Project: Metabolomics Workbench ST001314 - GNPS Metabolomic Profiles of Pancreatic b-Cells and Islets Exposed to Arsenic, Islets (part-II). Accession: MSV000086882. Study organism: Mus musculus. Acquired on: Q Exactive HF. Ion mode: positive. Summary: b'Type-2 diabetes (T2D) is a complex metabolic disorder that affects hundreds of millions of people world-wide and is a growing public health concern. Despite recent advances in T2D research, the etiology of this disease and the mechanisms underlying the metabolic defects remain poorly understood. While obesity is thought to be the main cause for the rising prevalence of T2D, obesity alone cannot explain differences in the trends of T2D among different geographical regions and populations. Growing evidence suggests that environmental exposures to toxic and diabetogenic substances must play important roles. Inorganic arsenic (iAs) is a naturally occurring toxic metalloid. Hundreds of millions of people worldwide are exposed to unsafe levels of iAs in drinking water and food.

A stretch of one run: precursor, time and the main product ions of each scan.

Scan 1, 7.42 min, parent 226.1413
84.9598 / 119; 90.9764 / 235; 182.9891 / 47; 194.1151 / 999; 212.9622 / 50

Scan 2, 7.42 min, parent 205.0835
84.9595 / 125; 96.9624 / 72; 127.9562 / 81; 140.9532 / 47; 144.9923 / 65; 145.9666 / 251; 158.9652 / 100; 159.0146 / 92; 159.9462 / 72; 163.0024 / 105; 163.9773 / 207; 172.9844 / 114; 176.9798 / 87; 177.9565 / 410; 181.9881 / 54; 190.9960 / 999; 191.9705 / 346; 205.0811 / 384

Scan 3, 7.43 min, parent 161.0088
80.9451 / 72; 96.9375 / 294; 113.0188 / 148; 114.9481 / 210; 115.0145 / 999; 116.9654 / 139; 127.0345 / 420; 129.0304 / 855; 130.9816 / 114; 132.9589 / 308; 133.0248 / 179; 144.9996 / 79; 146.9732 / 229; 146.9935 / 430; 147.0182 / 107; 147.0406 / 85; 159.0132 / 614; 161.0095 / 122

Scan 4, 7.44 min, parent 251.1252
84.9596 / 51; 98.9844 / 130; 109.0288 / 47; 156.9955 / 270; 174.9547 / 51; 188.9692 / 355; 192.9632 / 142; 193.0837 / 253; 204.9653 / 63; 205.0139 / 82; 206.9794 / 999; 207.9778 / 84; 218.9801 / 380; 220.9945 / 84; 222.9765 / 88; 236.9904 / 708; 237.9938 / 57; 251.1279 / 599

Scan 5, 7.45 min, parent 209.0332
84.9596 / 999; 98.9867 / 71; 102.9701 / 139; 116.9994 / 45; 144.9904 / 128; 163.0003 / 316; 177.0083 / 46

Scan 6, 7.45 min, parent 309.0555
90.9765 / 220; 159.0641 / 90; 169.0458 / 42; 181.0469 / 238; 197.0383 / 44; 218.8678 / 56; 241.0677 / 999

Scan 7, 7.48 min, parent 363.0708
159.0650 / 999; 303.0376 / 152

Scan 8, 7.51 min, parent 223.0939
84.9596 / 195; 90.9471 / 36; 105.9349 / 25; 127.9563 / 29; 145.9657 / 84; 149.0216 / 40; 149.9603 / 57; 162.9947 / 72; 163.0275 / 67; 163.9785 / 93; 177.9645 / 156; 177.9970 / 30; 191.0248 / 53; 192.9655 / 28; 195.9767 / 55; 205.0861 / 38; 208.9568 / 60; 223.0933 / 999

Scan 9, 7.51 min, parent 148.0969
84.9596 / 999; 102.9701 / 178; 120.9808 / 44

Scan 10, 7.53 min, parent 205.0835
84.9595 / 151; 96.9624 / 73; 127.9562 / 66; 144.9923 / 60; 145.9664 / 237; 158.9641 / 115; 159.0146 / 73; 159.9468 / 68; 163.0022 / 109; 163.9770 / 206; 172.9842 / 128; 175.0017 / 48; 176.9794 / 79; 177.9563 / 406; 187.0014 / 49; 190.9960 / 999; 191.9706 / 323; 205.0814 / 355

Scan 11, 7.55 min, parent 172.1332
80.9451 / 50; 116.9661 / 102; 130.9818 / 127; 144.9974 / 75; 156.9972 / 62; 158.0170 / 143; 159.0130 / 999

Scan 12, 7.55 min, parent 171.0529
72.0442 / 44; 78.9495 / 61; 88.9525 / 272; 89.0709 / 90; 112.9658 / 84; 114.9707 / 91; 128.9863 / 117; 129.9855 / 56; 143.0023 / 76; 155.0020 / 71; 157.0177 / 999; 158.0168 / 510

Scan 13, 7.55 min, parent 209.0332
84.9596 / 999; 98.9868 / 73; 102.9702 / 148; 116.9991 / 41; 144.9905 / 118; 149.0116 / 41; 163.0006 / 313; 177.0091 / 43

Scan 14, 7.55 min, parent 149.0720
56.9424 / 79; 72.9371 / 166; 74.9530 / 70; 84.9596 / 994; 85.9631 / 462; 86.9543 / 245; 86.9929 / 70; 88.9683 / 193; 90.9476 / 204; 101.0084 / 95; 102.9476 / 155; 102.9702 / 100; 104.9633 / 999; 118.9790 / 185; 119.0188 / 395; 122.9738 / 230; 136.9894 / 149; 137.0285 / 71

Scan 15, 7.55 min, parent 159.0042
80.9450 / 75; 88.0218 / 68; 96.9377 / 303; 113.0186 / 126; 114.9484 / 176; 115.0146 / 999; 116.9657 / 161; 119.0190 / 97; 127.0347 / 394; 129.0304 / 898; 130.9813 / 81; 132.9592 / 315; 133.0247 / 195; 144.9994 / 76; 146.9734 / 193; 146.9937 / 424; 147.0190 / 114; 147.0416 / 68

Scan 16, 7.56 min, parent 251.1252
84.9596 / 98; 98.9840 / 125; 174.9548 / 55; 188.9690 / 360; 192.9644 / 115; 193.0837 / 177; 204.9667 / 78; 205.0176 / 69; 206.9798 / 999; 207.9813 / 65; 218.9805 / 359; 219.0606 / 64; 220.9958 / 81; 222.9762 / 52; 223.0406 / 130; 236.9906 / 650; 237.0716 / 144; 251.1279 / 698

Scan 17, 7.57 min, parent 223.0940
84.9597 / 308; 90.9470 / 43; 102.9700 / 58; 105.9339 / 52; 145.9655 / 157; 149.0218 / 83; 149.9606 / 94; 162.9938 / 137; 163.0276 / 72; 163.9766 / 130; 167.9690 / 48; 177.0416 / 55; 177.9635 / 218; 177.9962 / 63; 191.0261 / 54; 195.9745 / 45; 208.9574 / 92; 223.0929 / 999

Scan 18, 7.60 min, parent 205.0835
84.9594 / 151; 96.9623 / 66; 127.9561 / 84; 144.9585 / 52; 144.9916 / 66; 145.9662 / 266; 158.9643 / 101; 159.0142 / 82; 159.9460 / 83; 163.0023 / 118; 163.9768 / 235; 172.9835 / 120; 176.9797 / 72; 177.9563 / 438; 187.0024 / 53; 190.9960 / 999; 191.9703 / 377; 205.0820 / 313

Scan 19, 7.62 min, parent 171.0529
72.0445 / 47; 78.9496 / 53; 83.0856 / 43; 88.9525 / 239; 89.0708 / 90; 112.9659 / 85; 114.9709 / 92; 115.9699 / 41; 128.9863 / 125; 129.9855 / 58; 143.0020 / 73; 155.0023 / 62; 157.0177 / 999; 158.0168 / 461

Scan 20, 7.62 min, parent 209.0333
84.9596 / 999; 98.9865 / 65; 102.9702 / 170; 116.9996 / 44; 144.9905 / 124; 163.0006 / 359; 177.0095 / 49; 181.0078 / 45

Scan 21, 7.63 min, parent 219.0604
84.9593 / 43; 175.0016 / 152; 187.0004 / 135; 190.9948 / 180; 205.0115 / 999; 219.0624 / 505

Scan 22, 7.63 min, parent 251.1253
84.9598 / 39; 98.9843 / 138; 174.9531 / 81; 188.9692 / 370; 192.9639 / 151; 204.9659 / 80; 205.0138 / 97; 206.9798 / 966; 207.9807 / 97; 209.0770 / 49; 218.9805 / 346; 219.0597 / 74; 220.9947 / 75; 222.9748 / 94; 236.9922 / 655; 237.0733 / 228; 237.9936 / 60; 251.1273 / 999

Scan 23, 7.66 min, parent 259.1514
84.9598 / 102; 168.9235 / 57; 183.9115 / 83; 185.9285 / 66; 186.9363 / 54; 201.9239 / 30; 203.9384 / 123; 212.9459 / 93; 213.0429 / 70; 213.9216 / 36; 213.9611 / 87; 227.9371 / 73; 230.9577 / 85; 231.0527 / 84; 231.9726 / 78; 244.9271 / 34; 244.9802 / 97; 259.1525 / 999

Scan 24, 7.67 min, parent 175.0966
82.9418 / 47; 83.0853 / 40; 98.9594 / 221; 118.9642 / 102; 132.9788 / 131; 146.9938 / 80; 158.9908 / 56; 160.9595 / 64; 161.0101 / 999

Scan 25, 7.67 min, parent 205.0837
84.9598 / 132; 96.9627 / 90; 102.9480 / 50; 127.9558 / 71; 140.9529 / 50; 144.9932 / 69; 145.9666 / 226; 158.9646 / 101; 159.0143 / 66; 159.9450 / 69; 163.0020 / 117; 163.9769 / 216; 172.9853 / 110; 176.9792 / 74; 177.9563 / 435; 190.9961 / 999; 191.9706 / 338; 205.0818 / 229

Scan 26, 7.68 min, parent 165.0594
84.9597 / 999; 102.9702 / 163; 116.9859 / 61; 120.9809 / 48; 134.9964 / 74

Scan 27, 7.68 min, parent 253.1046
84.9594 / 195; 90.9766 / 76; 98.9846 / 213; 123.0417 / 999; 160.9222 / 55; 165.0538 / 208; 188.9216 / 49; 190.9676 / 134; 194.9584 / 60; 206.9278 / 144; 208.9774 / 338; 217.9074 / 74; 220.9744 / 53; 221.1165 / 42; 224.9355 / 158; 238.9433 / 150; 238.9849 / 109; 239.0266 / 54

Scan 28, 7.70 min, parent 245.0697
84.9597 / 101; 157.0965 / 102; 183.9120 / 746; 185.9284 / 77; 186.9356 / 59; 195.0333 / 106; 198.9869 / 145; 199.9440 / 259; 201.9228 / 370; 203.9386 / 171; 212.9456 / 64; 213.0440 / 445; 213.9592 / 219; 217.9538 / 464; 219.9332 / 112; 230.9538 / 67; 231.0557 / 999; 231.9692 / 302

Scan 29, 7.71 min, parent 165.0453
84.9596 / 999; 102.9702 / 105; 116.9857 / 73; 134.9964 / 52

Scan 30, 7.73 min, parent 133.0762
56.9424 / 158; 68.9822 / 137; 72.9368 / 58; 74.9525 / 72; 86.9524 / 47; 86.9926 / 112; 88.0754 / 73; 88.9684 / 34; 90.9475 / 118; 101.0085 / 51; 102.9476 / 34; 104.9636 / 166; 105.0026 / 91; 118.9426 / 57; 119.0189 / 168; 122.9740 / 41; 133.0760 / 999

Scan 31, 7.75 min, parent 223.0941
84.9594 / 270; 90.9475 / 65; 105.9344 / 60; 145.9666 / 136; 149.0240 / 90; 149.9601 / 99; 162.9939 / 106; 163.0271 / 62; 163.9768 / 170; 167.9699 / 58; 177.9656 / 232; 177.9933 / 43; 181.9885 / 53; 191.0235 / 75; 195.9763 / 56; 217.1125 / 62; 217.1557 / 52; 223.0923 / 999

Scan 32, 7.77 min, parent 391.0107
71.0852 / 44; 149.0232 / 477; 167.0343 / 67; 226.9686 / 48; 244.9802 / 999; 391.0100 / 580

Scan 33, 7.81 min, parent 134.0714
84.9596 / 999; 88.0756 / 43; 102.9701 / 170; 120.9808 / 47; 134.0708 / 201

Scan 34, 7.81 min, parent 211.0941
80.9477 / 65; 84.9594 / 132; 104.9630 / 110; 111.0418 / 47; 118.9429 / 47; 123.0416 / 190; 132.9017 / 92; 132.9581 / 112; 150.9684 / 182; 151.0375 / 51; 164.9475 / 77; 168.9467 / 48; 178.9940 / 60; 179.0270 / 507; 179.0668 / 199; 193.2083 / 50; 196.9989 / 127; 211.0916 / 999

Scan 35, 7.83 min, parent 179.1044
72.9373 / 250; 84.9596 / 999; 86.9551 / 311; 88.9526 / 226; 90.9474 / 443; 102.9701 / 235; 104.9636 / 552; 116.9640 / 250; 118.9434 / 209; 119.0191 / 731; 122.9749 / 266; 132.9556 / 653; 132.9986 / 284; 146.9955 / 207; 147.0176 / 241; 150.9686 / 459; 159.0136 / 300; 179.1068 / 727

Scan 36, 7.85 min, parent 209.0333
84.9597 / 999; 98.9866 / 66; 102.9702 / 163; 144.9907 / 124; 149.0122 / 42; 163.0000 / 323; 177.0094 / 42

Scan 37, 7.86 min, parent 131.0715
56.9425 / 640; 68.9824 / 796; 72.9367 / 370; 74.9526 / 479; 86.9527 / 167; 86.9924 / 983; 88.0221 / 137; 88.0753 / 311; 88.9679 / 193; 90.9476 / 605; 101.0079 / 260; 102.9472 / 152; 104.9635 / 999; 105.0037 / 486; 118.9423 / 361; 119.0189 / 814; 122.9745 / 217

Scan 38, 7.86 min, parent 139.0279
74.0964 / 999; 84.9598 / 401; 88.9527 / 541; 90.9519 / 65; 96.0784 / 85; 97.0646 / 45; 102.9695 / 97; 106.9630 / 90; 111.0232 / 220; 114.0885 / 183; 125.0387 / 228

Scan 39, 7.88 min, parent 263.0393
80.9453 / 96; 84.9595 / 94; 105.0334 / 407; 116.9660 / 145; 144.9976 / 56; 174.8994 / 52; 192.9095 / 60; 216.9507 / 73; 231.0109 / 220; 234.9616 / 65; 248.9001 / 59; 248.9679 / 84; 249.0226 / 999; 250.0230 / 49; 263.0390 / 50

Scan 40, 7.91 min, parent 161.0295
88.0217 / 70; 96.9376 / 240; 113.0187 / 160; 114.9482 / 158; 115.0145 / 999; 116.9658 / 125; 119.0189 / 79; 127.0346 / 441; 129.0302 / 873; 130.9824 / 73; 132.9590 / 286; 133.0249 / 204; 144.9985 / 69; 146.9732 / 178; 146.9933 / 353; 147.0182 / 133; 147.0415 / 92; 159.0130 / 524

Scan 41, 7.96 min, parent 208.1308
84.9596 / 999; 98.9866 / 54; 102.9701 / 157; 120.9799 / 40; 144.9902 / 120; 162.9986 / 318; 177.0073 / 48; 181.0056 / 49; 208.1312 / 469

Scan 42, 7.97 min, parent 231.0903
84.9596 / 111; 105.0324 / 46; 168.9754 / 40; 173.0040 / 55; 181.0533 / 59; 184.9687 / 82; 185.0066 / 72; 187.0192 / 72; 198.9872 / 281; 199.0228 / 134; 199.0608 / 316; 201.9222 / 51; 203.0163 / 185; 217.0316 / 348; 217.0747 / 999; 217.1235 / 45; 217.9540 / 42

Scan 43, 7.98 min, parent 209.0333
84.9596 / 999; 98.9866 / 61; 102.9702 / 150; 144.9904 / 126; 163.0007 / 346; 177.0092 / 52; 181.0083 / 44

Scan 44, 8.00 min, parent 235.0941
84.9594 / 49; 100.9907 / 42; 119.0015 / 44; 145.0168 / 51; 163.0274 / 140; 179.1068 / 38; 181.0367 / 22; 189.0438 / 123; 190.9697 / 39; 191.9685 / 29; 203.0224 / 28; 206.9729 / 22; 207.0542 / 322; 220.9806 / 80; 221.0301 / 23; 221.0725 / 24; 221.9795 / 42; 235.0935 / 999

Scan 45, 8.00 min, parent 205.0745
164.0397 / 370; 165.0431 / 999; 166.0350 / 139

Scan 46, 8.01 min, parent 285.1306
70.9093 / 51; 74.0704 / 51; 84.9597 / 270; 123.0419 / 217; 137.0578 / 99; 197.0799 / 382; 211.0954 / 64; 238.9449 / 149; 242.9300 / 190; 256.8815 / 148; 256.9529 / 59; 260.0756 / 48; 260.9411 / 51; 267.0015 / 62; 285.1310 / 999

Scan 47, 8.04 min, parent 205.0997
164.0396 / 381; 165.0430 / 999; 166.0353 / 140

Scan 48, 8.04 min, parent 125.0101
78.9969 / 44; 93.0123 / 95; 97.0074 / 169; 111.0232 / 999

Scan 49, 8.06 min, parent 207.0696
84.9597 / 298; 144.9898 / 40; 162.9998 / 67; 166.0354 / 434; 167.0391 / 999

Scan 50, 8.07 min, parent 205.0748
164.0395 / 385; 165.0430 / 999; 166.0349 / 116

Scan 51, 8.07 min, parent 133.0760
56.9425 / 145; 68.9822 / 200; 69.9830 / 33; 72.9369 / 94; 74.9528 / 79; 86.9528 / 49; 86.9925 / 166; 88.0211 / 36; 88.0756 / 78; 88.9683 / 52; 90.9478 / 144; 101.0083 / 95; 102.9464 / 34; 104.9631 / 220; 105.0030 / 106; 118.9429 / 85; 119.0187 / 254; 133.0761 / 999

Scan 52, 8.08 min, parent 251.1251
84.9596 / 29; 98.9843 / 88; 163.1092 / 123; 174.9542 / 40; 188.9688 / 245; 192.9643 / 93; 204.9664 / 37; 205.0121 / 88; 205.1212 / 60; 206.9797 / 668; 207.9794 / 52; 218.9809 / 260; 220.9953 / 58; 222.9772 / 61; 233.1148 / 67; 236.9910 / 448; 237.9925 / 32; 251.1262 / 999

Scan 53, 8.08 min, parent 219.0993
84.9601 / 52; 156.9913 / 44; 175.0016 / 151; 187.0000 / 146; 190.9948 / 170; 205.0118 / 999; 206.0126 / 47; 219.0989 / 95

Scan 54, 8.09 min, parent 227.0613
84.9596 / 467; 90.9765 / 999; 102.9713 / 67; 134.9586 / 92; 152.9726 / 80; 158.9643 / 126; 159.0138 / 57; 168.9241 / 75; 180.9688 / 91; 182.9906 / 178; 184.9755 / 107; 185.9269 / 99; 186.9342 / 96; 201.9200 / 60; 203.9398 / 132; 212.9627 / 172; 213.0047 / 175; 217.1886 / 132

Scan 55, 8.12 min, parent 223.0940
84.9597 / 190; 90.9476 / 46; 104.9496 / 37; 145.9661 / 134; 149.0220 / 51; 149.9602 / 66; 159.9815 / 28; 162.9942 / 71; 163.0271 / 66; 163.9767 / 142; 177.9644 / 167; 177.9956 / 37; 191.0215 / 71; 191.9820 / 38; 195.9750 / 39; 208.9576 / 58; 220.1243 / 27; 223.0918 / 999

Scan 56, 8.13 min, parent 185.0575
84.9596 / 121; 88.9525 / 999; 104.9479 / 81; 106.9633 / 299; 120.9787 / 88; 124.9733 / 55; 138.9892 / 119; 152.9687 / 99

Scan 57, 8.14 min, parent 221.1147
56.9653 / 32; 84.9597 / 209; 90.9765 / 732; 106.0855 / 168; 111.0440 / 32; 159.1138 / 34; 174.9955 / 36; 175.0293 / 89; 180.0360 / 101; 192.9870 / 47; 207.0131 / 99; 207.0540 / 33; 221.1151 / 999

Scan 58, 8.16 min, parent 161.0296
88.0214 / 60; 96.9378 / 258; 113.0189 / 147; 114.9485 / 189; 115.0145 / 999; 116.9655 / 115; 119.0189 / 83; 127.0345 / 429; 129.0303 / 882; 130.9818 / 77; 132.9581 / 270; 133.0254 / 202; 133.0631 / 98; 146.9734 / 184; 146.9934 / 326; 147.0182 / 126; 147.0414 / 94; 159.0132 / 477

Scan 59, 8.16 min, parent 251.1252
84.9598 / 52; 98.9841 / 150; 165.0477 / 40; 174.9534 / 68; 188.9690 / 363; 192.9641 / 147; 204.9646 / 83; 205.0118 / 149; 206.9796 / 999; 207.9808 / 74; 218.9805 / 368; 220.9944 / 90; 222.9785 / 75; 236.9908 / 681; 237.9909 / 72; 251.1258 / 509

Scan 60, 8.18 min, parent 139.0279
74.0964 / 999; 74.9299 / 43; 84.9597 / 335; 88.9525 / 425; 90.9525 / 55; 102.9697 / 60; 106.9632 / 75; 111.0236 / 180; 114.0891 / 223; 125.0393 / 238

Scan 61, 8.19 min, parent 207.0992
84.9595 / 219; 98.9594 / 145; 102.9704 / 46; 142.9487 / 87; 146.9668 / 110; 146.9961 / 97; 160.9606 / 151; 161.0108 / 45; 164.9765 / 98; 165.0068 / 124; 165.0320 / 56; 166.0356 / 999; 167.0364 / 48; 175.0269 / 56; 177.9557 / 51; 178.9561 / 184; 192.9655 / 169; 193.0027 / 82

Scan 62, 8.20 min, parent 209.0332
84.9596 / 999; 98.9867 / 62; 102.9701 / 149; 116.9989 / 41; 144.9903 / 115; 162.9991 / 336; 177.0086 / 52; 177.0878 / 46; 181.0060 / 42

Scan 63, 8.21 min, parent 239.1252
84.9596 / 137; 89.0606 / 27; 90.9767 / 31; 176.9523 / 45; 181.9184 / 39; 193.0009 / 37; 194.9599 / 125; 206.9235 / 27; 206.9643 / 60; 207.0998 / 134; 210.9559 / 26; 211.0640 / 218; 217.9369 / 26; 221.1198 / 64; 224.9717 / 196; 225.9497 / 28; 229.0763 / 35; 239.1280 / 999

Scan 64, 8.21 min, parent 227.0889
84.9595 / 201; 90.9766 / 387; 102.9681 / 24; 130.9054 / 34; 134.9573 / 30; 158.9631 / 47; 159.0112 / 27; 168.9233 / 50; 182.9888 / 79; 183.9095 / 29; 184.9765 / 22; 186.9329 / 50; 195.0984 / 66; 203.9365 / 83; 209.1159 / 25; 212.9622 / 47; 213.0040 / 38; 227.0863 / 999

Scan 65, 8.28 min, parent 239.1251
56.9652 / 43; 84.9596 / 265; 102.9704 / 34; 155.0389 / 49; 165.0903 / 54; 173.0503 / 58; 181.9190 / 51; 193.0557 / 42; 194.9595 / 123; 206.9637 / 43; 207.1021 / 87; 210.9579 / 49; 211.0636 / 524; 221.1168 / 53; 221.1647 / 38; 224.9716 / 215; 229.0761 / 52; 239.1277 / 999

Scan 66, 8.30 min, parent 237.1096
84.9595 / 93; 90.9761 / 59; 123.0413 / 279; 163.0002 / 66; 174.9535 / 186; 188.9673 / 50; 190.9944 / 228; 192.9640 / 736; 193.9619 / 80; 204.9628 / 342; 205.0098 / 146; 205.0805 / 47; 206.9788 / 230; 208.9601 / 190; 218.9782 / 82; 222.9742 / 999; 223.9754 / 93; 237.1069 / 882

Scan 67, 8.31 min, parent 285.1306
84.9598 / 593; 102.9701 / 62; 123.0416 / 103; 137.0564 / 60; 139.0365 / 60; 155.0012 / 151; 173.0119 / 235; 173.0442 / 49; 183.0321 / 54; 201.0425 / 53; 225.0820 / 155; 238.8719 / 43; 238.9458 / 111; 242.9290 / 131; 253.0736 / 999; 256.8813 / 70; 271.0852 / 613; 285.1310 / 809

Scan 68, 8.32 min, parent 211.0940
80.9480 / 138; 84.9597 / 217; 86.9552 / 74; 104.9637 / 108; 107.0856 / 72; 118.9421 / 73; 123.0418 / 142; 132.9024 / 133; 132.9581 / 110; 150.9693 / 200; 164.9485 / 80; 164.9780 / 68; 165.0913 / 113; 179.0280 / 131; 179.1056 / 93; 193.1271 / 65; 196.9993 / 129; 211.0911 / 999

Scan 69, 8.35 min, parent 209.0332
84.9597 / 999; 98.9867 / 69; 102.9702 / 137; 144.9906 / 123; 162.9992 / 320; 177.0098 / 43; 177.0884 / 151; 181.0085 / 45

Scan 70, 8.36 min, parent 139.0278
74.0963 / 999; 74.9305 / 42; 84.9597 / 271; 88.9525 / 419; 90.9524 / 51; 96.0778 / 82; 97.0072 / 50; 106.9625 / 74; 111.0228 / 244; 114.0885 / 181; 121.0407 / 44; 125.0390 / 277

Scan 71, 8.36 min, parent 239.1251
56.9651 / 57; 84.9596 / 209; 89.0594 / 37; 90.9771 / 43; 155.0393 / 47; 165.0885 / 56; 181.9179 / 38; 193.0534 / 37; 194.9618 / 151; 206.9639 / 49; 207.1008 / 100; 210.9557 / 36; 211.0631 / 337; 211.1013 / 31; 221.1169 / 49; 224.9722 / 203; 229.0717 / 53; 239.1269 / 999

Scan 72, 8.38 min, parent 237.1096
84.9603 / 106; 90.9764 / 91; 123.0411 / 110; 163.0026 / 68; 174.9540 / 216; 188.9701 / 68; 190.9502 / 78; 190.9961 / 245; 192.9639 / 702; 193.9631 / 61; 204.9644 / 372; 205.0121 / 167; 206.9801 / 230; 208.9597 / 209; 218.9799 / 101; 222.9747 / 999; 223.9756 / 89; 237.1075 / 637

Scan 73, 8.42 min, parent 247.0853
84.9595 / 355; 147.0321 / 159; 158.9275 / 301; 176.9384 / 155; 182.9055 / 125; 184.9131 / 130; 186.9234 / 91; 191.0595 / 169; 200.9449 / 79; 202.9204 / 81; 204.9333 / 217; 218.9536 / 97; 219.0242 / 115; 222.9418 / 80; 229.0727 / 95; 232.9269 / 536; 233.0385 / 106; 247.0833 / 999

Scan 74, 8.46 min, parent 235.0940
56.9648 / 24; 84.9590 / 67; 100.9902 / 56; 119.0020 / 74; 145.0168 / 70; 163.0277 / 194; 179.1054 / 45; 181.0371 / 38; 189.0104 / 24; 189.0443 / 166; 190.9731 / 48; 202.9684 / 23; 207.0541 / 496; 220.9041 / 22; 220.9794 / 85; 221.9766 / 36; 235.0919 / 999
